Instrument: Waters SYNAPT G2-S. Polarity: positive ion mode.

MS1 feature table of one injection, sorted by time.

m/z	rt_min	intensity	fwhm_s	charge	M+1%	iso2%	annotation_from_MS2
237.123	1.92	6.5e3	24	-	-	-
164.107	1.92	5.6e3	20	-	-	-
218.081	1.92	5.2e3	24	-	-	-
224.128	1.92	5.0e3	17	-	-	-
353.084	1.92	4.5e3	16	-	-	-
194.117	1.92	4.1e3	29	-	-	-
264.086	1.92	3.9e3	16	-	-	-
297.142	1.92	3.9e3	24	-	-	-
213.074	1.92	3.9e3	25	-	-	-
178.086	1.92	3.8e3	29	-	-	-
255.084	1.92	3.6e3	32	-	-	-
370.113	1.92	3.1e3	20	-	-	-
252.086	1.92	3.0e3	49	-	-	-
307.165	1.92	2.9e3	20	-	-	-
224.091	1.92	2.9e3	41	-	-	-
234.076	1.92	2.9e3	41	-	-	-
222.075	1.92	2.8e3	45	-	-	-
392.095	1.92	2.7e3	29	-	-	-
286.071	1.92	2.4e3	50	-	-	-
181.072	1.98	5.8e5	17	-	-	-
275.110	1.98	5.2e5	20	-	-	-
207.110	1.98	6.0e4	17	-	-	-
121.029	1.98	5.0e4	20	-	-	-
132.045	1.98	5.0e4	17	-	-	-
247.129	1.98	4.5e4	20	1	14	-
126.092	1.98	3.5e4	25	-	-	-
201.123	1.98	2.6e4	20	-	-	-
164.071	1.98	1.9e4	20	-	-	-
277.115	1.98	1.2e4	12	-	-	-
314.160	1.98	8.5e3	17	-	-	-
195.112	1.98	8.3e3	24	-	-	-
229.118	1.98	5.9e3	20	-	-	-
255.134	1.98	5.6e3	20	-	-	-
178.050	1.98	5.5e3	17	-	-	-
269.111	1.98	5.2e3	25	-	-	-
156.078	1.98	4.0e3	24	-	-	-
220.096	1.98	3.9e3	24	-	-	-
152.107	1.98	3.6e3	20	-	-	-
267.133	1.98	3.5e3	24	-	-	-
240.122	1.98	3.5e3	29	-	-	-
222.113	1.98	3.1e3	34	-	-	-
150.055	1.98	2.9e3	25	-	-	-
204.086	1.98	2.3e3	20	-	-	-
236.128	1.98	2.3e3	17	-	-	-
188.071	2.04	8.1e5	16	-	-	-
146.060	2.04	3.5e5	12	-	-	-
144.081	2.04	1.0e5	25	-	-	-
118.065	2.04	9.4e4	16	-	-	-
205.097	2.04	8.8e4	16	-	-	-
151.038	2.04	5.7e4	16	-	-	-
170.060	2.04	4.4e4	25	1	17	-
399.126	2.04	3.9e4	16	1	18	-
302.196	2.04	2.5e4	16	1	16	-
304.175	2.04	2.2e4	32	-	-	-
344.206	2.04	1.7e4	16	-	-	-
153.055	2.04	1.4e4	16	-	-	-
197.092	2.04	1.4e4	20	-	-	-
209.128	2.04	1.2e4	16	-	-	-
115.054	2.04	1.2e4	32	-	-	-
286.139	2.04	9.7e3	24	-	-	-
213.123	2.04	9.0e3	16	-	-	-
134.060	2.04	8.9e3	20	-	-	-
160.076	2.04	7.2e3	16	-	-	-
130.066	2.04	7.0e3	16	-	-	-
195.065	2.04	6.8e3	36	-	-	-
245.099	2.04	6.5e3	29	-	-	-
223.059	2.04	6.0e3	16	-	-	-
125.060	2.04	5.6e3	25	-	-	-
223.095	2.04	5.5e3	29	-	-	-
198.113	2.04	5.1e3	24	-	-	-
281.148	2.04	4.3e3	17	-	-	-
210.113	2.04	3.7e3	29	-	-	-
141.056	2.04	3.3e3	41	-	-	-
183.113	2.04	3.3e3	29	-	-	-
367.099	2.04	3.2e3	25	-	-	-
128.071	2.04	3.1e3	17	-	-	-
139.039	2.04	3.0e3	34	-	-	-
304.120	2.04	2.8e3	24	-	-	-
215.090	2.04	2.8e3	20	-	-	-
165.091	2.04	2.8e3	25	-	-	-
189.126	2.04	2.6e3	32	-	-	-
111.044	2.04	2.6e3	32	-	-	-
383.095	2.04	2.5e3	44	-	-	-
179.082	2.04	2.5e3	29	-	-	-
169.049	2.04	2.5e3	20	-	-	-
133.077	2.04	2.3e3	25	-	-	-
333.115	2.12	4.7e5	25	-	-	-
281.113	2.12	3.0e4	20	-	-	-
395.094	2.12	2.3e4	25	1	18	-
211.058	2.12	1.8e4	20	-	-	-
144.045	2.12	1.8e4	17	-	-	-
166.086	2.12	9.8e3	17	-	-	-
194.081	2.12	6.9e3	25	-	-	-
411.125	2.12	6.7e3	17	-	-	-
163.039	2.12	6.2e3	37	-	-	-
567.130	2.12	6.2e3	34	-	-	-
352.102	2.12	6.0e3	29	-	-	-
190.086	2.12	5.7e3	17	-	-	-
176.071	2.12	5.4e3	25	-	-	-
211.108	2.12	5.1e3	32	-	-	-
371.095	2.12	4.5e3	16	-	-	-
377.084	2.12	4.5e3	17	-	-	-
167.070	2.12	4.4e3	41	-	-	-
208.097	2.12	4.3e3	32	-	-	-
185.081	2.12	3.9e3	20	-	-	-
289.124	2.12	3.1e3	29	-	-	-
236.091	2.12	3.1e3	46	-	-	-
295.164	2.12	3.1e3	25	-	-	-
425.141	2.12	3.0e3	37	-	-	-
208.133	2.12	2.5e3	16	-	-	-
122.060	2.12	2.4e3	29	-	-	-
197.128	2.18	3.1e4	17	-	-	-
162.055	2.18	2.4e4	17	1	9	-	C9H8NO2+
272.093	2.18	1.2e4	17	-	-	-
147.044	2.18	1.1e4	20	-	-	-
317.120	2.18	1.0e4	17	-	-	-
193.049	2.18	9.4e3	17	-	-	-
133.086	2.18	8.4e3	12	-	-	-
165.054	2.18	5.8e3	24	-	-	-
205.048	2.18	4.2e3	25	-	-	-
196.133	2.18	3.7e3	20	-	-	-
403.157	2.18	3.5e3	37	-	-	-
379.098	2.18	2.9e3	17	-	-	-
425.104	2.18	2.3e3	44	-	-	-
278.102	2.18	2.2e3	34	-	-	-
393.078	2.26	3.0e4	25	1	21	-
385.146	2.26	2.7e4	25	1	18	-
383.130	2.26	1.2e4	29	-	-	-
179.070	2.26	9.9e3	17	-	-	-
351.068	2.26	7.8e3	12	-	-	-
137.060	2.26	7.7e3	41	-	-	-
381.078	2.26	6.8e3	20	-	-	-
263.139	2.26	5.8e3	25	-	-	-
409.110	2.26	5.4e3	20	-	-	-
276.085	2.26	5.1e3	29	-	-	-
225.123	2.26	4.7e3	34	-	-	-
235.058	2.26	4.7e3	20	-	-	-
209.116	2.26	3.2e3	37	-	-	-
254.102	2.26	3.2e3	37	-	-	-
325.126	2.26	2.8e3	17	-	-	-
181.086	2.26	2.7e3	37	-	-	-
359.132	2.26	2.7e3	37	-	-	-
175.076	2.26	2.6e3	20	-	-	-
135.081	2.26	2.5e3	45	-	-	-
133.102	2.26	2.5e3	70	-	-	-
227.089	2.26	2.5e3	37	-	-	-
313.125	2.26	2.4e3	13	-	-	-
105.070	2.26	2.4e3	54	-	-	-
407.188	2.32	7.7e4	34	-	-	-
134.060	2.32	5.4e4	17	-	-	-
330.191	2.32	3.5e4	17	-	-	-
243.134	2.32	2.7e4	29	-	-	-
263.102	2.32	2.4e4	29	-	-	-
401.141	2.32	1.3e4	17	-	-	-
250.107	2.32	9.6e3	20	-	-	-
180.066	2.32	9.2e3	20	-	-	-
158.060	2.32	9.1e3	42	-	-	-
207.065	2.32	5.5e3	32	-	-	-
219.064	2.32	5.3e3	24	-	-	-
167.107	2.32	4.7e3	34	-	-	-
220.061	2.32	4.3e3	17	-	-	-
118.066	2.40	4.6e5	16	-	-	-
130.050	2.40	2.8e5	16	1	4	-
265.118	2.40	1.7e5	34	-	-	-
177.055	2.40	1.0e5	20	1	10	-
362.084	2.40	9.2e4	20	-	-	-
164.071	2.40	7.9e4	16	-	-	-
152.071	2.40	7.4e4	16	-	-	-
145.029	2.40	5.5e4	16	-	-	-
248.092	2.40	5.0e4	16	-	-	-
136.076	2.40	4.2e4	16	-	-	-
129.066	2.40	3.5e4	16	-	-	-
247.108	2.40	3.1e4	16	-	-	-
186.054	2.40	2.6e4	16	-	-	-
147.077	2.40	2.1e4	16	-	-	-
123.045	2.40	1.9e4	16	-	-	-
289.106	2.40	1.9e4	16	-	-	-
117.034	2.40	1.5e4	20	-	-	-
350.086	2.40	1.2e4	25	-	-	-
149.060	2.40	1.0e4	29	-	-	-
219.113	2.40	9.8e3	29	-	-	-
319.126	2.40	9.4e3	20	-	-	-
220.097	2.40	8.2e3	12	-	-	-
467.187	2.40	4.7e3	20	-	-	-
325.176	2.40	3.8e3	37	-	-	-
391.099	2.46	3.1e4	20	-	-	-
397.110	2.46	1.4e4	12	-	-	-
229.105	2.46	1.0e4	25	-	-	-
221.080	2.46	8.3e3	17	-	-	-
226.108	2.46	8.3e3	16	-	-	-
425.177	2.46	7.5e3	29	1	20	-
267.121	2.46	7.0e3	29	1	15	-
237.074	2.46	4.3e3	53	-	-	-
232.097	2.46	3.6e3	46	-	-	-
199.097	2.46	3.1e3	24	-	-	-
384.132	2.46	2.8e3	37	-	-	-
285.125	2.46	2.8e3	17	-	-	-
231.063	2.46	2.6e3	44	-	-	-
441.172	2.46	2.6e3	34	-	-	-
395.131	2.46	2.3e3	17	-	-	-
146.060	2.52	5.4e4	15	-	-	-
130.066	2.52	3.4e4	15	1	9	-
283.115	2.52	1.0e4	15	-	-	-
326.196	2.52	1.0e4	20	-	-	-
174.054	2.52	5.3e3	15	-	-	-
204.102	2.52	3.9e3	57	-	-	-
311.146	2.52	2.4e3	57	-	-	-
302.196	2.60	4.1e4	13	-	-	-
328.175	2.60	1.8e4	24	-	-	-
162.055	2.60	1.6e4	12	-	-	-
199.021	2.60	1.1e4	54	-	-	-
316.211	2.60	6.6e3	29	-	-	-
335.073	2.60	5.6e3	34	-	-	-
367.136	2.60	4.7e3	13	-	-	-
269.136	2.60	3.5e3	20	-	-	-
309.131	2.60	2.6e3	37	-	-	-
225.110	2.66	1.8e5	17	-	-	-
381.116	2.66	1.5e4	17	-	-	-
230.079	2.66	1.3e4	17	-	-	-
239.089	2.66	9.4e3	17	-	-	-
149.096	2.66	7.5e3	25	-	-	-
249.111	2.66	6.9e3	17	-	-	-
205.085	2.66	6.4e3	17	-	-	-
107.050	2.66	4.7e3	22	-	-	-
209.129	2.66	4.6e3	32	-	-	-
260.091	2.66	3.7e3	25	-	-	-
235.132	2.66	3.2e3	22	-	-	-
355.100	2.66	2.9e3	20	-	-	-
191.107	2.66	2.7e3	57	-	-	-
107.086	2.66	2.6e3	41	-	-	-
121.102	2.66	2.6e3	52	-	-	-
263.090	2.66	2.6e3	41	-	-	-
371.129	2.66	2.5e3	32	-	-	-
279.088	2.66	2.3e3	34	-	-	-
374.084	2.74	5.2e4	20	-	-	-
211.144	2.74	4.6e4	22	-	-	-
241.105	2.74	3.0e4	29	-	-	-
303.086	2.74	1.4e4	17	-	-	-
266.102	2.74	7.4e3	29	-	-	-
479.117	2.74	6.5e3	20	-	-	-
369.152	2.74	6.3e3	17	-	-	-
302.100	2.74	4.6e3	29	-	-	-
306.097	2.74	4.3e3	17	-	-	-
439.157	2.74	2.5e3	22	-	-	-
232.986	2.80	5.3e4	12	-	-	-
235.169	2.80	2.3e4	12	1	20	-
226.969	2.80	2.2e4	12	-	-	-
451.193	2.80	8.8e3	17	-	-	-
177.128	2.80	7.2e3	17	-	-	-
330.227	2.80	5.9e3	24	-	-	-
411.200	2.80	5.4e3	15	-	-	-
238.107	2.80	5.4e3	24	-	-	-
365.119	2.80	3.1e3	24	-	-	-
387.126	2.80	3.0e3	17	-	-	-
253.180	2.80	2.6e3	24	-	-	-
217.159	2.80	2.6e3	15	-	-	-
199.022	2.88	3.3e4	15	-	-	-
148.076	2.88	2.3e4	15	-	-	-
206.080	2.88	1.1e4	20	-	-	-
176.071	2.88	9.3e3	20	-	-	-
109.065	2.88	8.4e3	20	-	-	-
151.076	2.88	5.0e3	32	-	-	-
105.034	2.88	4.5e3	24	-	-	-
193.086	2.88	4.4e3	15	-	-	-
290.101	2.88	2.3e3	49	-	-	-
285.185	2.93	5.9e4	15	-	-	-	C19H25O2+
121.029	2.93	1.7e4	24	-	-	-
249.110	2.93	1.3e4	17	-	-	-
303.196	2.93	1.1e4	24	-	-	-
328.212	2.93	5.6e3	49	-	-	-
249.074	2.93	4.1e3	20	-	-	-
265.105	2.93	3.5e3	37	-	-	-
307.115	2.93	3.0e3	20	-	-	-
219.102	2.93	2.8e3	17	-	-	-
207.138	2.93	2.7e3	57	-	-	-
145.102	2.93	2.6e3	62	-	-	-
329.214	2.93	2.5e3	32	-	-	-
344.207	2.99	1.6e4	15	1	17	-
213.112	2.99	7.9e3	33	-	-	-
429.211	2.99	6.6e3	37	-	-	-
221.079	2.99	6.2e3	20	-	-	-
501.099	2.99	6.1e3	24	-	-	-
163.076	2.99	3.0e3	15	-	-	-
208.095	3.07	2.6e4	20	-	-	-
399.126	3.07	1.5e4	25	-	-	-
223.095	3.07	7.1e3	20	-	-	-
239.089	3.07	6.8e3	17	-	-	-
279.131	3.07	6.3e3	32	-	-	-
407.094	3.07	4.7e3	20	-	-	-
137.060	3.07	4.5e3	24	-	-	-
425.140	3.07	4.1e3	17	-	-	-
316.212	3.13	1.2e4	32	-	-	-
211.131	3.13	1.1e4	28	-	-	-
120.081	3.13	6.4e3	13	-	-	-
207.100	3.13	4.8e3	24	-	-	-
209.079	3.13	4.0e3	17	-	-	-
123.081	3.13	2.9e3	21	-	-	-
453.209	3.13	2.2e3	33	-	-	-
423.162	3.21	4.3e3	21	-	-	-
323.157	3.21	3.7e3	24	-	-	-
291.131	3.21	3.5e3	17	-	-	-
304.154	3.21	3.5e3	25	-	-	-
395.133	3.21	2.8e3	20	-	-	-
298.164	3.21	2.3e3	17	-	-	-
191.071	3.27	7.5e4	17	-	-	-
449.177	3.27	8.6e3	20	-	-	-
163.076	3.27	7.3e3	17	-	-	-
209.115	3.27	4.4e3	25	-	-	-
463.157	3.35	1.1e4	28	-	-	-
387.162	3.35	9.0e3	20	-	-	-
247.132	3.35	4.1e3	25	-	-	-
229.122	3.35	3.9e3	23	-	-	-
293.137	3.35	2.3e3	62	-	-	-
345.152	3.41	3.7e4	20	-	-	-
330.227	3.41	1.9e4	17	1	20	-
483.146	3.41	7.3e3	25	-	-	-
427.157	3.41	6.3e3	28	1	16	-
473.198	3.41	4.4e3	28	-	-	-
188.071	3.41	3.9e3	17	-	-	-
130.066	3.41	2.8e3	12	-	-	-
284.186	3.47	2.3e4	15	-	-	-
385.147	3.47	1.2e4	15	1	18	-
148.076	3.47	7.0e3	12	-	-	-
199.022	3.47	4.2e3	32	-	-	-
287.146	3.47	2.7e3	20	-	-	-
135.044	3.54	8.2e3	23	-	-	-
346.222	3.54	6.9e3	13	1	20	-
151.040	3.54	2.9e3	33	-	-	-
381.116	3.54	2.6e3	16	-	-	-
411.199	3.54	2.5e3	20	-	-	-
336.144	3.60	2.3e4	25	-	-	-
462.232	3.60	4.0e3	20	-	-	-
305.186	3.60	2.9e3	28	-	-	-
337.089	3.68	1.2e4	28	-	-	-
287.091	3.68	2.8e3	25	-	-	-
349.089	3.74	1.3e4	12	-	-	-
471.219	3.74	6.9e3	20	1	20	-
391.099	3.74	4.2e3	16	-	-	-
115.055	3.74	3.7e3	13	-	-	-
133.102	3.74	3.2e3	16	-	-	-
483.146	3.82	1.9e4	15	1	22	-
130.066	3.82	9.7e3	20	-	-	-
302.196	3.82	9.5e3	15	-	-	-
269.089	3.82	8.5e3	16	-	-	-
267.121	3.82	8.2e3	23	-	-	-
172.077	3.82	5.3e3	25	1	21	-
344.244	3.82	4.7e3	12	-	-	-
307.115	3.82	3.7e3	20	-	-	-
328.211	3.82	3.4e3	15	-	-	-
469.204	3.82	3.0e3	28	-	-	-
209.154	3.82	2.6e3	20	-	-	-
383.131	3.88	2.2e4	12	1	17	-
481.130	3.88	3.6e3	28	-	-	-
207.101	3.88	3.6e3	20	-	-	-
131.050	3.93	5.4e4	20	-	-	-
103.055	3.93	3.4e4	23	-	-	-
449.107	3.93	2.6e4	12	-	-	-
425.143	3.93	4.4e3	16	1	27	-
118.066	3.93	4.3e3	20	-	-	-
407.132	3.93	2.3e3	15	-	-	-
326.195	3.93	2.3e3	28	1	33	-
137.060	3.93	2.2e3	15	-	-	-
185.115	4.01	6.2e3	16	-	-	-
273.076	4.07	1.3e5	20	1	13	-
471.089	4.07	3.6e4	20	-	-	-
153.019	4.07	8.2e3	25	-	-	-
211.094	4.21	3.0e3	12	-	-	-
265.105	4.21	2.7e3	20	-	-	-
239.139	4.29	2.9e4	25	-	-	-	C12H19N2O3+
197.129	4.29	9.9e3	15	-	-	-
303.085	4.29	3.2e3	23	-	-	-
397.146	4.34	3.8e3	25	-	-	-
130.066	4.40	6.2e4	12	-	-	-
519.219	4.40	8.4e3	25	-	-	-
355.172	4.40	3.5e3	23	-	-	-
303.195	4.40	3.4e3	12	-	-	-
185.118	4.40	2.8e3	20	-	-	-
167.107	4.40	2.3e3	28	-	-	-
293.147	4.48	4.4e5	17	1	12	2
271.165	4.48	1.7e5	13	-	-	-
130.050	4.48	3.6e4	13	-	-	-
147.077	4.48	1.9e4	13	-	-	-
129.066	4.48	1.8e4	13	-	-	-
125.097	4.48	1.3e4	13	-	-	-
247.133	4.48	8.7e3	28	1	20	-
315.129	4.48	6.9e3	20	-	-	-
328.212	4.48	6.2e3	17	-	-	-
253.155	4.48	5.6e3	17	-	-	-
231.138	4.48	3.3e3	13	-	-	-
118.066	4.48	2.8e3	17	-	-	-
369.152	4.54	7.5e5	13	1	14	2	C16H26NaO8+
429.172	4.54	1.1e5	20	1	17	3
311.149	4.54	6.4e4	13	-	-	-	C16H23O6+
385.123	4.54	2.5e4	32	-	-	-
135.117	4.54	2.0e4	13	-	-	-
184.057	4.54	1.3e4	17	-	-	-
107.086	4.54	1.3e4	17	-	-	-
193.120	4.54	1.2e4	13	1	16	-
153.128	4.54	9.1e3	32	-	-	-
275.127	4.54	7.9e3	13	-	-	-
